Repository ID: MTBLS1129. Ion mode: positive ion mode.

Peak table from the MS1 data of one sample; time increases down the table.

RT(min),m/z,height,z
0.82,181.025,8.3e3,-
0.82,346.019,8.1e3,-
0.82,264.051,7.0e3,2
0.82,192.008,6.1e3,-
0.82,210.019,5.5e3,-
0.82,388.066,2.4e3,-
0.83,162.530,1.3e4,2
0.83,196.987,5.1e3,-
0.83,405.058,3.3e3,-
0.83,213.511,3.2e3,-
0.84,401.049,4.1e3,-
0.84,301.075,3.4e3,-
0.84,464.097,2.6e3,-
0.84,185.558,2.5e3,-
0.84,156.981,3.1e3,-
0.85,283.024,5.7e3,-
0.85,121.064,2.9e3,-
0.85,91.054,1.0e4,1
0.86,95.049,1.3e4,1
0.86,266.033,1.3e4,-
0.86,241.976,2.8e3,-
0.86,220.026,4.3e3,-
0.86,204.063,3.7e3,-
0.86,349.987,2.5e3,-
0.87,220.023,4.4e3,-
0.87,229.152,3.5e3,-
0.87,231.907,2.9e3,-
0.87,272.933,2.5e3,-
0.87,241.979,3.1e3,-
0.88,255.010,2.6e3,-
0.88,443.975,3.5e3,-
0.89,419.058,5.0e3,-
0.89,189.522,1.4e4,1
0.89,378.033,6.6e3,-
0.89,286.058,4.6e3,-
0.89,406.025,2.4e3,-
0.90,180.516,1.3e4,-
0.90,304.066,8.4e3,1
0.90,276.072,3.6e3,-
0.90,287.059,2.6e3,2
